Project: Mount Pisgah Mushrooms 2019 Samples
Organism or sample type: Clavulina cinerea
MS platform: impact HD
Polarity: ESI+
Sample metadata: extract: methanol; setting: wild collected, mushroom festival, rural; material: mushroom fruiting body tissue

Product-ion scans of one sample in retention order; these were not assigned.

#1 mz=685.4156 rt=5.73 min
#mass;I
685.416;999
683.439;25
682.436;32
668.420;9
625.385;22
624.421;16
623.417;68
622.026;22
591.437;17
541.370;40
474.368;16
347.089;35
332.218;15
331.215;69
329.075;72
306.194;8
227.035;10
185.024;26

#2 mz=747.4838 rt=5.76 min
#mass;I
632.499;93
631.492;207
614.484;218
613.482;563
532.405;407
531.401;999
492.372;322
491.370;712
351.243;75
337.266;91
278.207;67
277.204;239
263.223;66
179.125;58
161.114;56
155.085;80
149.111;59
109.074;68

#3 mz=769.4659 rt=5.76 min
#mass;I
769.466;562
767.450;59
751.457;89
673.495;149
672.491;526
671.487;999
669.470;153
668.464;92
654.478;96
653.478;274
652.380;52
651.456;86
651.358;57
650.450;95
635.468;89
553.390;96
513.358;62
331.214;188

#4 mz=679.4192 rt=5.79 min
#mass;I
679.419;999
677.406;28
622.024;12
545.332;7
543.327;26
405.211;10
388.215;13
387.206;80
387.161;7
371.210;14
332.184;22
331.178;132
315.182;11
299.162;8
195.078;8
195.048;7
123.016;8
109.038;7

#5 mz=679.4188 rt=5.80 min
#mass;I
679.419;999
677.402;29
622.396;7
622.024;15
558.352;8
557.344;17
544.332;13
543.330;40
491.370;11
388.203;18
387.208;40
371.211;7
369.154;7
332.182;17
331.178;71
315.186;11
181.065;6
93.043;6

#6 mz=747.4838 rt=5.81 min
#mass;I
632.497;77
631.497;177
614.486;143
613.483;373
532.406;162
531.404;439
493.375;90
492.374;381
491.370;999
351.244;118
337.263;106
278.207;60
277.205;207
263.224;139
229.126;75
161.111;52
154.988;60
109.076;121

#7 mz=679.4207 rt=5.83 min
#mass;I
679.417;999
677.403;157
676.380;49
622.029;64
558.338;20
544.329;34
543.327;68
387.206;42
331.179;52
184.053;47
125.071;20

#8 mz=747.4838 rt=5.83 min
#mass;I
632.504;65
631.494;109
629.476;48
614.485;111
613.483;286
531.403;113
507.362;50
492.373;304
491.371;999
279.219;52
278.207;55
277.204;173
275.189;71
263.224;111
229.128;85
173.100;63
155.086;67
154.989;59

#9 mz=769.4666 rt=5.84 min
#mass;I
769.464;643
767.450;292
750.585;137
749.441;111
673.501;133
672.492;517
671.488;999
670.476;323
669.473;796
668.458;126
654.479;131
653.474;398
652.466;112
651.465;256
635.469;172
612.331;99
611.334;182
513.350;200

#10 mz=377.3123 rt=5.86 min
#mass;I
377.312;968
253.182;62
252.171;31
251.166;60
237.148;70
197.113;52
171.098;89
160.099;73
159.096;627
158.085;121
157.080;999
155.064;44
149.111;142
142.057;72
135.094;42
107.061;39
95.059;40
93.042;58

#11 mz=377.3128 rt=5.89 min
#mass;I
377.312;341
375.297;61
251.162;65
249.150;49
197.115;69
171.098;55
163.128;52
160.098;60
159.095;408
158.084;89
157.080;999
149.109;88
142.057;70
135.095;49
129.050;47
107.059;69
95.058;57
93.043;56

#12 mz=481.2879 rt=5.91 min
#mass;I
481.288;999
479.307;16
357.224;28
356.220;62
355.216;450
149.035;9

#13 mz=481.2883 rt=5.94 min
#mass;I
481.289;999
479.321;14
466.328;13
373.236;10
357.221;24
356.220;123
355.217;446
353.256;13
309.116;10
149.038;9

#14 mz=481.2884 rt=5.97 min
#mass;I
481.287;999
479.351;64
479.303;66
479.272;66
479.219;75
373.228;78
356.223;171
355.218;604
252.993;55
123.016;57

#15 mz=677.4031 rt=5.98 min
#mass;I
677.403;999
675.615;30
674.607;53
674.378;15
619.360;17
543.328;48
541.310;35
505.281;15
387.206;52
369.198;55
332.183;21
331.182;84
330.171;18
329.285;24
329.163;38
314.171;20
313.165;54
240.180;15

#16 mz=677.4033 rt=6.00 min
#mass;I
677.405;999
675.613;28
674.608;36
576.504;16
555.326;13
544.323;23
543.325;70
541.312;57
388.215;20
387.203;51
369.199;38
332.181;13
331.180;55
329.286;38
329.158;13
313.166;67
291.176;13
232.190;13

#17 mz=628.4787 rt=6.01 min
#mass;I
628.479;999
626.438;22
625.418;29
625.041;44
611.422;27
531.393;34
475.380;100
474.375;255
456.365;39
391.241;55
390.242;201
372.232;80
317.195;27
237.100;23
236.135;225
227.123;28
162.093;43
144.079;44

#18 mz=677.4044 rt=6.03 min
#mass;I
677.404;999
675.613;152
675.384;40
674.614;156
591.422;57
590.407;66
589.401;129
576.368;39
544.328;62
543.330;52
542.312;45
541.307;55
385.191;63
331.174;47
329.284;58
329.162;156
315.184;59
289.027;41

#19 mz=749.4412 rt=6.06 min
#mass;I
746.468;84
734.440;62
733.440;124
732.438;137
731.429;265
715.430;96
653.475;74
652.465;96
651.457;103
649.449;84
648.485;94
636.470;90
635.463;311
634.451;397
633.449;999
617.455;193
531.403;56
491.369;99

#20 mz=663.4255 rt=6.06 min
#mass;I
663.426;999
661.413;96
622.031;132
564.433;29
563.427;32
519.402;30
311.134;24
133.077;29

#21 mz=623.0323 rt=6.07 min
#mass;I
623.033;999
558.015;278
541.009;93
540.004;845
478.988;42
477.985;309
475.990;187
457.975;51
455.983;153
415.964;116
413.972;125
393.963;209
351.952;80
349.957;40
331.944;93
290.918;49
289.932;65
269.923;43

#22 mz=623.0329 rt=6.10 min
#mass;I
623.031;999
558.016;268
541.007;116
540.004;837
478.983;41
477.987;321
475.991;191
457.977;56
455.982;147
415.967;109
413.969;125
393.964;168
353.949;47
351.951;72
347.171;43
331.944;118
290.916;39
289.931;68

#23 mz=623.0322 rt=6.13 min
#mass;I
623.032;999
558.015;277
541.005;87
540.004;872
477.987;313
475.989;212
457.981;41
455.982;156
416.954;42
415.967;111
413.972;122
395.961;52
393.964;218
351.953;73
331.947;97
291.927;51
289.934;61
125.967;56

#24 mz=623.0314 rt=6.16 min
#mass;I
623.031;999
558.015;292
541.011;102
540.004;944
477.985;378
475.991;204
457.976;55
455.985;178
415.965;101
413.972;131
395.962;43
393.963;223
353.948;43
351.952;90
331.944;101
291.928;47
290.915;44
289.932;53

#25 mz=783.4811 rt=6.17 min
#mass;I
783.481;575
780.559;85
765.473;60
733.440;85
687.502;83
686.508;448
685.502;999
665.383;84
653.476;71
636.472;52
635.474;84
612.336;50
611.335;103
567.400;138
513.351;141
471.250;53
457.219;66
184.055;738

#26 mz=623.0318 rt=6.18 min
#mass;I
623.032;999
558.016;279
541.006;102
540.004;853
478.985;38
477.985;336
475.991;200
457.981;62
455.983;154
415.967;95
413.971;108
393.965;196
353.947;49
351.951;83
331.943;91
290.918;39
289.933;59
269.923;40

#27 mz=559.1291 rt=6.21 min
#mass;I
559.130;999
439.309;24
357.059;34
355.065;22
301.200;44
265.128;20
223.051;36
184.964;21
135.058;23

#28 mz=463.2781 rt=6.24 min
#mass;I
463.278;999
461.335;11
357.225;15
356.220;92
355.215;333
119.066;7

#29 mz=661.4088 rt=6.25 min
#mass;I
661.410;999
471.247;17
464.280;15
371.209;19
369.197;39
349.225;17
313.165;88

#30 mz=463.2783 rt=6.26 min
#mass;I
463.278;999
447.278;15
373.237;12
373.209;10
357.220;18
356.218;86
355.216;394
355.175;13
225.028;14
176.047;18
131.022;12
76.969;10

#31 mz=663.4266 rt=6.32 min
#mass;I
663.424;999
661.488;31
661.402;60
622.027;118
562.426;22
388.214;32
387.209;83
333.188;24
332.185;52
331.179;213
176.044;36
123.055;24

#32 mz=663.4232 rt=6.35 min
#mass;I
663.422;999
661.484;61
661.398;59
660.398;63
622.025;153
528.335;47
527.328;100
387.212;50
331.178;95
305.240;34
162.030;34

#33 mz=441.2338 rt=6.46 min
#mass;I
441.234;999
439.280;113
438.195;44
395.286;54
369.247;219
351.262;43
199.005;41
184.959;85
173.040;50
159.033;43
133.078;47
83.060;44

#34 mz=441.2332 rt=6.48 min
#mass;I
441.230;999
439.281;46
439.228;49
438.193;76
395.288;126
381.272;142
369.239;57
209.063;44
185.867;59
173.039;80
165.069;44
147.095;48
62.952;83

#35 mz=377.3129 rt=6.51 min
#mass;I
377.313;585
375.299;106
252.172;50
250.158;108
249.150;50
197.114;97
185.116;68
171.097;69
160.098;62
159.096;637
158.083;81
157.080;999
149.111;83
143.060;50
142.054;114
121.078;51
109.076;44
107.061;89

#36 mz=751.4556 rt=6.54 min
#mass;I
751.455;334
734.450;31
733.446;42
656.498;72
655.487;187
654.478;565
653.476;999
652.456;33
651.455;57
650.446;68
636.466;65
635.465;168
633.447;32
613.475;29
457.230;37
439.214;51
277.204;40
120.944;31

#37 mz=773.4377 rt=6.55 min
#mass;I
773.438;999
771.487;56
771.417;55
754.561;45
675.524;74
672.487;45
613.477;54
494.203;34
493.191;95
479.207;34
477.198;45
462.204;61
461.202;119
337.258;42
277.206;35
195.118;45
184.057;64
176.045;36

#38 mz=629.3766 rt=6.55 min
#mass;I
627.387;250
532.407;373
531.399;999
411.324;176
355.059;314
299.047;316
284.998;307
281.038;236
269.161;163
223.046;266
195.119;215
184.961;181
149.110;380
147.097;160
135.094;174
121.078;202
85.072;151
73.017;183

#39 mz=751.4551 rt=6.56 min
#mass;I
751.453;383
749.437;63
733.443;62
656.495;50
655.489;188
654.480;605
653.477;999
651.464;91
637.469;28
636.466;71
635.469;152
513.348;31
471.204;49
439.217;58
337.266;29
277.202;33
120.942;33
95.057;31

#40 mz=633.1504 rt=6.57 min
#mass;I
633.150;999
631.504;12
631.427;17
630.367;11
532.404;18
531.399;12
373.091;13
359.029;14
357.064;21
355.067;15
284.997;14
167.034;11
161.998;10
135.095;14
95.057;15
93.041;12

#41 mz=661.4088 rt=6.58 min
#mass;I
661.409;999
659.484;31
540.262;19
528.342;67
527.329;64
386.196;26
385.189;46
331.175;29
330.169;22
329.164;128
251.113;27
195.087;29

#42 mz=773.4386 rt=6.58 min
#mass;I
773.438;999
771.440;114
754.560;65
675.517;59
671.476;56
647.411;46
629.483;37
613.486;74
498.373;38
494.200;37
477.199;92
462.202;37
461.199;169
382.735;37
335.246;46
306.235;43
142.926;46
124.912;38

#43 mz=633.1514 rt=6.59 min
#mass;I
633.149;999
631.490;91
176.045;48

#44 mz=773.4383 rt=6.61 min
#mass;I
773.437;999
771.493;142
771.426;219
754.564;83
672.483;53
671.497;44
613.483;66
494.183;45
493.190;91
479.202;42
477.189;59
462.201;97
461.197;166
184.059;53
163.127;43
142.927;54

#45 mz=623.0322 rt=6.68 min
#mass;I
623.031;999
558.015;252
541.009;91
540.005;821
477.986;311
475.989;154
457.978;51
455.984;146
415.966;88
413.971;108
393.964;149
351.950;54
331.944;71
289.932;50

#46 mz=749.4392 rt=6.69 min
#mass;I
749.437;356
731.430;48
655.484;94
654.478;201
653.480;539
652.463;494
651.460;999
635.462;89
633.451;78
630.478;51
561.479;107
521.471;88
457.229;81
439.213;61
277.263;73
276.256;63
176.047;64
120.943;93

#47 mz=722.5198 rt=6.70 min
#mass;I
722.520;999
720.468;12
719.456;16
629.477;19
624.498;7
623.495;9
622.482;24
621.496;30
601.518;11
600.506;24
599.502;32
496.326;8
460.352;8
293.201;18
275.192;8
120.941;19
109.077;11
81.043;7

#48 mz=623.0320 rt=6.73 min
#mass;I
623.031;999
558.016;284
541.004;117
540.004;859
477.986;314
475.989;207
457.979;54
455.984;126
415.969;119
413.971;102
393.964;214
353.949;42
351.952;60
331.944;83

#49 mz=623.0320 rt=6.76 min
#mass;I
623.031;999
558.016;220
541.006;81
540.005;711
478.987;35
477.984;298
475.990;148
457.979;48
455.983;143
415.965;105
413.970;121
393.963;134
351.950;43
331.942;46
289.931;40
273.174;47

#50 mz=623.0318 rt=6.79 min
#mass;I
623.032;999
558.016;288
541.006;96
540.004;752
477.987;308
475.989;170
457.976;39
455.982;151
415.966;93
413.971;103
393.965;163
391.967;38
353.946;55
351.951;61
331.946;96
329.954;37
311.938;41
289.935;50

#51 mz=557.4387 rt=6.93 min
#mass;I
557.437;999
501.425;51
283.248;51
233.980;56
184.960;58
176.053;65
162.029;69

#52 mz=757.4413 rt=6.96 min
#mass;I
757.441;999
739.438;40
656.493;27
600.501;40
599.498;112
598.489;122
597.485;276
575.506;33
478.198;27
477.194;141
462.205;46
461.200;215
337.265;86
318.245;32
317.238;40
261.206;67
149.110;31
142.925;79

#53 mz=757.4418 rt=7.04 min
#mass;I
757.441;999
755.421;239
739.426;48
656.487;48
600.504;32
599.504;121
598.487;73
597.490;283
478.194;47
477.194;228
475.180;79
462.201;41
461.201;210
337.268;33
261.208;80
184.054;92
142.929;79
81.042;35

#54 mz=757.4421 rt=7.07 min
#mass;I
757.440;999
755.426;812
614.477;104
613.484;187
599.501;210
598.488;186
597.485;351
575.501;128
478.199;84
477.197;258
476.184;69
475.178;195
462.200;75
461.198;415
317.240;64
261.207;74
161.114;71
142.929;123

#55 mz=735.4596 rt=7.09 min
#mass;I
735.455;49
733.547;57
733.443;349
718.454;64
717.446;182
638.475;38
637.471;122
636.468;481
635.464;999
621.477;34
620.478;106
619.469;300
598.497;41
597.485;126
575.501;34
439.220;36
179.125;39
120.945;51

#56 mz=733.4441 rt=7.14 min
#mass;I
733.440;340
718.442;37
717.448;95
653.487;21
637.475;130
636.469;453
635.463;999
620.467;54
619.466;154
613.476;24
597.482;109
457.225;21
439.215;27
277.205;21
276.261;32
179.121;53
120.942;32
109.075;22

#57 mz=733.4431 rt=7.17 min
#mass;I
733.442;282
730.493;32
717.447;142
653.473;37
638.487;47
637.472;119
636.466;411
635.464;999
620.476;70
619.471;208
598.488;50
597.486;118
575.498;43
453.195;47
439.216;69
317.198;49
192.993;31
120.944;50

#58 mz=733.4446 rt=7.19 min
#mass;I
733.444;350
731.532;35
730.473;46
717.442;140
638.483;35
637.482;179
636.468;545
635.466;999
620.476;94
619.469;191
613.486;61
598.489;49
597.490;72
591.510;42
457.233;78
453.203;55
373.221;37
277.200;46

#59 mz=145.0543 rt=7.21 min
#mass;I
145.055;58
130.015;59
129.028;245
128.026;999
86.033;63
77.011;55
62.899;56

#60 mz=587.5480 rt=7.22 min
#mass;I
587.546;999
585.479;27
558.023;23
529.455;25
337.195;16
309.123;20
204.978;15
184.871;30
176.010;17
127.089;19
105.046;19
